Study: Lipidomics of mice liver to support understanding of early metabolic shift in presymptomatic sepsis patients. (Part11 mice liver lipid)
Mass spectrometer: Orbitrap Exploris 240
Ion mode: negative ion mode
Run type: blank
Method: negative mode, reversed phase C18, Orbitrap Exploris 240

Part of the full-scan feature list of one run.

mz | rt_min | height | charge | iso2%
550.857 | 13.77 | 3.1e4 | - | -
201.941 | 13.77 | 3.0e4 | - | -
714.776 | 13.77 | 2.8e4 | - | -
230.843 | 13.77 | 2.5e4 | - | -
760.770 | 13.77 | 2.5e4 | - | -
844.802 | 13.77 | 2.5e4 | - | -
642.836 | 13.79 | 3.0e4 | - | -
582.815 | 13.79 | 2.8e4 | - | -
427.859 | 13.79 | 2.5e4 | - | -
650.801 | 13.80 | 3.3e4 | - | -
682.818 | 13.80 | 2.9e4 | - | -
366.875 | 13.80 | 2.5e4 | - | -
618.846 | 13.80 | 2.5e4 | - | -
357.878 | 13.81 | 3.4e4 | - | -
300.013 | 13.81 | 2.8e4 | - | -
764.781 | 13.81 | 2.8e4 | - | -
305.216 | 13.81 | 2.6e4 | - | -
692.782 | 13.82 | 3.3e4 | - | -
737.594 | 13.84 | 3.9e4 | - | -
628.806 | 13.85 | 3.0e4 | - | -
854.831 | 13.85 | 2.7e4 | - | -
297.004 | 13.86 | 2.8e4 | - | -
374.846 | 13.86 | 2.7e4 | - | -
414.912 | 13.86 | 2.6e4 | - | -
308.935 | 13.86 | 2.6e4 | - | -
206.994 | 13.86 | 2.5e4 | - | -
786.774 | 13.88 | 3.2e4 | - | -
520.839 | 13.89 | 3.2e4 | - | -
452.863 | 13.90 | 3.3e4 | - | -
527.447 | 13.90 | 2.8e4 | - | -
249.905 | 13.90 | 2.8e4 | - | -
768.787 | 13.90 | 2.8e4 | - | -
724.872 | 13.90 | 2.7e4 | - | -
729.178 | 13.91 | 2.8e4 | - | -
556.872 | 13.91 | 2.7e4 | - | -
622.857 | 13.91 | 2.6e4 | - | -
631.819 | 13.92 | 2.7e4 | - | -
1247.312 | 13.93 | 5.2e4 | 1 | 98
695.546 | 13.93 | 2.7e4 | - | -
610.561 | 13.93 | 2.7e4 | - | -
